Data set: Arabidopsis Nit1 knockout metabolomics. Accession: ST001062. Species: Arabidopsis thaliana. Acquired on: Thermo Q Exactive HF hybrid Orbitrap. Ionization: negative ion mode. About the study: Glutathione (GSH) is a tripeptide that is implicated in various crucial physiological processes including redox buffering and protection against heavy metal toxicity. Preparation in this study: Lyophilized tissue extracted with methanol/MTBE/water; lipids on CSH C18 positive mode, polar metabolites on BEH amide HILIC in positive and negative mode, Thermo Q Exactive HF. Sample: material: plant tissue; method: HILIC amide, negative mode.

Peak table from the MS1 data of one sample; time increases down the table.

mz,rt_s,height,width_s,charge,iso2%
363.073,80,3.3e5,2,-,-
397.089,81,3.5e6,2,1,-
243.054,81,7.0e5,2,-,-
198.056,81,5.2e5,2,-,-
242.046,81,4.9e5,2,-,-
216.066,81,3.8e5,1,1,-
199.097,81,3.8e5,2,-,-
289.020,81,3.7e5,2,-,-
178.017,81,3.4e6,1,-,-
285.019,81,3.1e6,2,-,-
138.055,81,2.4e6,2,-,-
173.081,81,1.3e6,2,-,-
319.086,81,9.2e5,2,-,-
190.054,81,8.8e5,2,-,-
214.145,81,5.7e5,2,-,-
182.045,81,5.3e5,2,-,-
305.107,81,5.0e5,2,-,-
84.950,82,4.5e6,1,-,-
177.040,82,2.4e6,2,-,-
279.091,82,2.3e6,2,-,-
72.992,82,1.0e6,3,-,-
152.995,82,5.3e5,1,-,-
159.065,82,5.3e5,2,-,-
95.951,82,3.9e5,2,-,-
125.023,82,3.8e5,2,-,-
96.959,82,3.7e5,3,-,-
166.050,82,3.1e5,3,-,-
186.113,82,4.8e6,2,1,-
350.088,82,4.4e6,1,1,-
244.061,82,3.3e6,1,1,-
115.003,82,3.2e6,3,1,-
117.018,82,3.1e6,2,-,-
314.013,82,3.1e6,2,-,-
433.057,82,2.8e6,2,1,-
99.008,82,2.3e6,1,-,-
304.083,82,2.3e6,1,1,-
207.012,82,2.0e6,2,-,-
185.027,82,1.3e6,2,-,-
240.019,82,1.1e6,2,-,-
419.042,82,9.5e5,2,-,-
111.008,82,8.6e5,2,-,-
145.013,82,8.6e5,2,-,-
142.998,82,8.4e5,1,-,-
281.107,82,7.1e5,2,-,-
153.066,82,6.3e5,1,-,-
217.062,82,5.7e5,2,-,-
309.965,82,5.3e5,1,-,-
157.013,82,4.6e5,2,-,-
71.013,82,4.6e5,2,-,-
253.047,82,3.9e5,2,-,-
154.998,82,3.7e5,3,-,-
261.981,82,3.7e5,2,-,-
256.046,82,3.6e5,2,-,-
124.990,82,3.4e5,1,-,-
389.125,83,2.7e6,2,1,-
263.090,83,2.7e6,2,-,-
367.079,83,2.5e6,2,-,-
288.999,83,2.4e6,2,-,-
429.104,83,2.0e6,2,-,-
419.135,83,2.0e6,2,1,-
210.008,83,1.9e6,2,-,-
340.060,83,1.9e6,2,-,-
95.024,83,1.4e6,2,-,-
446.094,83,1.2e6,1,-,-
383.099,83,1.1e6,2,-,-
419.075,83,1.1e6,2,-,-
172.097,83,7.8e5,2,-,-
373.021,83,7.2e5,2,-,-
388.044,83,6.4e5,2,-,-
342.056,83,6.2e5,2,-,-
297.138,83,6.2e5,2,-,-
281.140,83,6.1e5,1,-,-
333.146,83,5.5e5,2,-,-
339.997,83,4.8e5,2,-,-
290.995,83,3.9e5,2,-,-
257.130,83,3.5e5,2,-,-
274.984,83,2.4e6,1,-,-
245.030,83,1.1e6,2,1,-
207.051,83,1.1e6,2,-,-
445.114,83,8.7e5,2,1,-
621.438,83,6.1e5,1,-,-
179.045,83,6.0e5,2,-,-
132.867,83,5.8e5,1,-,-
197.807,83,4.6e5,2,-,-
195.810,83,4.2e5,2,-,-
251.041,83,4.2e5,2,-,-
320.062,83,4.1e5,4,-,-
146.938,83,4.0e5,8,-,-
257.067,83,3.9e5,3,-,-
325.981,83,3.8e5,1,-,-
143.034,83,3.4e5,2,-,-
276.980,83,3.3e5,1,-,-
205.035,83,3.1e6,2,1,-
128.982,83,2.4e6,3,1,-
403.046,83,5.1e5,3,1,-
308.026,83,4.1e5,3,-,-
308.063,84,1.9e6,2,1,-
281.043,84,1.3e6,2,1,33
185.045,84,3.4e5,2,-,-
741.473,84,1.4e6,5,1,-
743.488,84,1.2e6,4,1,-
231.932,84,9.2e5,36,-,-
132.867,84,7.0e5,3,-,-
745.503,84,4.8e5,3,1,-
161.045,84,4.0e5,4,-,-
654.169,84,3.9e5,3,1,11
65.686,84,3.7e5,3,-,-
61.987,85,3.8e6,3,-,-
418.099,85,8.1e5,3,1,-
254.982,85,4.3e6,7,1,4
101.023,85,1.0e6,3,1,-
415.049,85,8.6e5,3,1,9
295.082,85,5.6e5,3,1,-
115.003,85,5.5e5,6,-,-
391.081,85,5.1e5,3,1,32
401.109,85,5.1e5,4,1,-
73.028,85,4.6e5,3,-,-
352.053,86,9.4e5,4,1,8
231.014,86,5.7e5,3,1,-
388.030,86,5.4e5,3,1,43
111.008,86,5.0e5,4,1,-
165.022,87,1.1e6,3,1,4
98.024,87,9.5e5,2,1,-
142.998,87,1.5e6,3,1,-
173.008,87,1.4e6,4,1,-
277.123,87,8.9e5,3,1,4
313.100,87,5.6e5,3,1,35
340.119,87,4.2e5,3,1,-
239.031,88,2.1e6,3,1,2
302.027,88,5.5e5,3,1,-
98.024,88,4.7e5,2,1,-
116.927,88,7.2e5,11,-,-
144.922,89,8.6e5,12,1,-
113.023,89,3.5e5,4,-,-
100.932,89,2.7e6,13,-,-
115.920,89,7.4e5,12,-,-
157.050,90,5.5e5,4,-,-
117.055,90,4.8e6,3,1,1
111.044,90,4.1e6,3,1,-
126.952,90,4.7e5,2,-,-
137.023,91,1.0e6,3,-,-
138.055,91,3.1e5,5,1,-
61.987,91,3.2e6,9,-,-
157.050,91,6.7e5,2,1,-
214.013,91,4.4e5,3,-,-
165.018,91,3.9e5,5,-,-
134.894,91,3.1e5,11,-,-
128.034,92,2.0e6,37,-,-
197.807,92,1.1e6,30,-,-
195.810,92,9.2e5,30,-,-
173.081,92,7.7e5,6,1,-
82.953,93,2.7e6,4,-,-
144.045,93,9.5e5,3,-,-
137.023,93,1.6e6,4,1,-
99.044,93,6.4e5,2,-,-
143.034,93,4.8e5,3,1,-
173.020,94,5.9e5,3,1,-
210.008,94,5.7e5,5,1,13
145.050,94,7.5e5,2,1,-
83.024,95,5.7e5,3,-,-
161.045,95,6.1e5,3,1,-
151.039,95,6.1e5,5,1,-
72.992,95,3.5e5,2,-,-
221.045,95,3.3e5,5,1,-
164.020,96,1.2e6,3,-,-
72.992,97,6.6e5,3,-,-
100.003,97,4.5e5,3,-,-
82.953,97,4.7e6,2,-,-
199.804,97,5.4e5,30,-,-
401.124,97,3.6e5,5,1,-
184.061,98,4.1e6,4,1,-
83.024,98,8.0e5,5,1,26
226.003,98,7.5e5,5,1,14
315.030,98,5.8e5,3,1,-
61.987,98,2.4e6,2,-,-
115.003,99,3.4e6,16,-,-
84.950,99,2.0e6,9,-,-
71.013,99,6.9e5,9,-,-
283.982,99,4.8e5,8,1,35
112.985,99,4.6e5,3,-,-
89.023,99,3.3e5,27,-,-
132.867,99,4.8e6,2,-,-
61.987,99,2.6e6,2,-,-
169.833,99,7.5e5,3,-,-
180.923,99,5.4e5,2,-,-
186.113,99,5.4e5,20,1,-
178.017,99,5.3e5,5,-,-
93.045,99,3.9e5,1,-,-
182.921,99,3.3e5,2,-,-
134.864,100,5.0e6,2,-,-
136.862,100,1.5e6,3,-,-
167.836,100,5.6e5,3,-,-
98.906,100,4.4e5,3,-,-
155.873,100,3.8e5,3,-,-
232.764,100,3.6e5,2,-,-
171.831,100,3.3e5,3,-,-
61.987,101,2.9e6,2,-,-
159.065,101,1.9e6,3,1,-
73.028,101,5.2e5,3,-,-
155.034,101,5.2e5,5,-,-
175.024,102,2.1e6,6,1,-
267.028,102,1.0e6,5,1,32
71.013,102,5.8e5,9,1,-
294.047,102,3.3e5,5,1,-
61.987,102,2.9e6,3,-,-
196.025,102,2.0e6,2,1,-
93.045,102,1.1e6,5,1,-
297.138,102,5.4e5,9,1,5
112.984,102,4.8e5,14,-,-
165.030,102,3.7e5,3,1,-
99.008,102,3.5e5,7,-,-
211.988,103,4.1e5,5,-,-
207.051,103,6.2e5,4,-,-
288.055,104,3.1e5,5,1,-
61.987,105,3.3e6,2,-,-
320.078,105,1.0e6,5,1,-
116.927,105,6.1e5,19,-,-
260.057,105,5.3e5,4,1,-
171.011,105,4.2e5,7,-,-
356.055,105,3.6e5,4,1,35
383.074,105,3.2e5,4,1,-
103.039,106,1.6e6,3,1,-
144.922,106,6.0e5,17,-,-
389.125,106,4.2e5,6,1,-
173.045,106,3.4e5,4,-,-
171.066,109,5.7e5,4,1,-
61.987,109,3.4e6,3,-,-
257.819,109,4.9e5,16,-,-
99.008,109,4.4e5,6,-,-
142.998,109,4.0e5,13,-,-
241.072,109,4.0e5,6,1,-
223.036,110,1.6e6,6,1,-
161.045,110,7.6e5,9,-,-
237.061,110,7.0e5,12,1,12
227.033,110,6.2e5,6,1,31
191.056,110,4.9e5,8,-,-
159.029,111,5.4e5,8,-,-
255.822,111,4.9e5,16,-,-
208.985,112,6.6e5,14,1,-
110.957,112,5.3e5,8,-,-
99.008,112,5.1e5,4,1,-
160.841,112,6.3e5,15,1,94
551.178,112,4.6e5,9,1,7
219.014,113,1.2e6,31,-,-
165.018,113,7.3e5,8,1,-
111.008,113,3.4e5,9,-,-
61.987,114,3.5e6,4,-,-
110.975,114,1.8e6,5,-,-
183.006,115,1.8e6,3,1,31
129.018,115,3.2e6,4,1,1
147.029,115,1.8e6,5,1,-
193.035,115,1.8e6,7,1,5
146.965,115,4.6e5,1,-,-
789.263,115,3.3e5,8,1,17
415.198,116,1.1e6,4,1,5
187.860,116,8.4e5,3,-,-
189.857,116,5.3e5,3,-,-
214.880,117,1.5e6,5,1,31
309.119,117,1.2e6,4,1,3
132.867,117,1.0e6,7,-,-
432.188,117,5.8e5,4,1,4
301.119,118,2.9e6,5,1,2
294.047,118,9.1e5,6,1,-
248.922,118,4.8e5,9,-,-
134.894,118,4.3e5,7,-,-
146.965,118,4.4e6,4,-,-
326.109,118,1.4e6,3,1,-
221.874,118,3.6e5,6,-,-
324.057,118,3.1e5,5,-,-
852.259,121,2.3e6,7,1,14
63.991,121,2.1e6,3,-,-
128.034,121,1.6e6,4,-,-
210.025,121,9.4e5,9,-,-
279.051,121,3.6e5,7,-,-
236.005,121,8.0e5,16,-,-
462.145,122,3.7e5,3,-,-
91.002,122,1.5e6,26,-,-
145.050,123,1.0e6,3,-,-
360.094,124,5.5e5,4,1,-
120.034,124,3.9e5,7,-,-
433.191,124,8.7e5,6,-,-
151.006,125,7.9e5,3,-,-
415.198,125,3.4e5,4,-,-
432.188,126,4.9e6,6,-,-
362.073,126,4.5e5,5,-,-
62.582,126,3.6e5,4,-,-
62.398,127,5.4e5,1,-,-
61.580,127,4.5e5,1,-,-
128.034,128,1.7e6,15,-,-
430.172,128,1.3e6,4,1,-
446.167,128,9.5e5,3,-,-
239.092,128,9.3e5,2,-,-
398.109,128,7.0e5,3,-,-
579.148,128,3.5e5,2,-,-
134.894,128,3.2e5,4,-,-
269.907,128,3.9e5,3,-,-
299.892,128,3.4e5,5,-,-
62.587,129,6.2e5,3,-,-
346.078,130,3.0e6,5,1,-
112.045,130,1.7e6,5,-,-
112.048,130,9.2e5,5,-,-
446.131,130,3.9e5,2,-,-
329.088,130,3.8e5,5,-,-
112.296,130,3.2e5,2,-,-
61.395,132,9.6e5,5,-,-
147.029,132,1.2e6,12,-,-
110.975,132,9.8e5,2,-,-
173.008,132,4.5e5,5,-,-
587.247,132,1.7e6,5,1,-
359.078,132,1.2e6,4,-,-
303.887,132,4.1e5,7,-,-
134.864,132,4.0e5,2,-,-
186.905,133,3.2e6,8,-,-
159.886,133,2.6e6,4,-,-
248.894,133,2.3e6,5,-,-
188.903,133,1.4e6,8,-,-
161.884,133,1.1e6,6,-,-
250.892,133,9.7e5,4,-,-
132.867,133,4.8e5,3,-,-
193.035,133,4.3e5,3,-,-
415.198,133,3.4e5,2,-,-
182.893,133,3.2e5,1,-,-
89.023,133,7.5e5,5,-,-
163.881,133,3.5e5,5,-,-
61.396,134,8.8e5,3,-,-
87.007,135,1.9e6,5,-,-
421.155,135,1.0e6,5,-,-
444.078,135,4.9e5,5,-,-
383.073,135,3.7e5,5,-,-
381.083,135,4.2e5,6,-,-
61.580,136,4.3e5,4,-,-
420.151,137,5.0e6,4,-,-
174.040,137,3.9e6,9,-,-
237.036,137,2.0e6,11,-,-
265.912,137,1.2e6,7,-,-
446.167,137,9.6e5,3,-,-
241.911,137,8.2e5,6,-,-
282.902,137,6.6e5,6,-,-
162.913,137,6.2e5,6,-,-
410.167,137,6.2e5,6,-,-
508.110,137,3.3e5,2,-,-
448.110,137,2.0e6,5,1,-
84.008,137,1.1e6,9,-,-
240.902,137,1.0e6,4,-,-
61.397,137,7.9e5,6,-,-
116.927,137,5.3e5,5,-,-
326.109,138,3.5e5,3,-,-
61.581,138,8.9e5,4,-,-
62.397,138,8.6e5,5,-,-
364.115,138,4.5e5,4,-,-
103.919,138,4.4e5,3,-,-
442.093,138,3.5e5,6,-,-
61.990,142,4.0e6,2,-,-
304.079,142,3.7e6,4,-,-
500.141,142,4.6e5,4,-,-
61.398,143,9.2e5,5,-,-
182.045,143,1.4e6,3,-,-
412.082,143,4.4e5,4,-,-
61.725,143,4.3e5,5,-,-
424.137,144,2.4e6,3,1,-
265.912,144,1.2e6,3,-,-
293.167,144,7.5e5,2,-,-
434.142,144,1.0e6,2,-,-
282.902,145,6.6e5,5,-,-
115.920,146,5.9e5,3,-,-
236.005,146,5.5e5,4,-,-
308.009,147,8.3e5,4,-,-
286.897,147,4.6e5,10,-,-
61.726,148,8.3e5,5,-,-
62.250,148,8.2e5,5,-,-
482.142,148,4.5e5,7,-,-
242.899,148,4.4e5,5,-,-
62.383,150,3.9e5,2,-,-
175.024,151,7.5e5,4,-,-
432.155,151,7.1e5,3,-,-
62.584,152,9.2e5,4,-,-
61.399,152,8.9e5,10,-,-
346.078,153,1.1e6,5,-,-
265.912,153,1.0e6,2,-,-
304.079,153,1.6e6,4,-,-
415.100,154,1.9e6,5,-,-
61.395,155,1.7e6,6,-,-
447.130,155,7.0e5,2,-,-
112.046,155,3.8e5,4,-,-
62.587,156,1.6e6,12,-,-
195.052,157,1.8e6,3,-,-
425.069,157,1.7e6,7,-,-
200.020,157,9.3e5,6,-,-
242.899,157,3.1e5,12,-,-
161.913,158,4.8e6,43,-,-
432.188,158,3.4e6,3,1,-
420.152,158,2.1e6,3,-,-
263.016,158,2.0e6,22,-,-
362.073,158,1.5e6,3,-,-
61.396,158,1.5e6,7,-,-
303.887,158,1.4e6,3,-,-
182.045,158,1.1e6,3,-,-
162.913,158,6.1e5,4,-,-
197.906,158,5.4e5,9,-,-
115.920,158,3.3e5,17,-,-
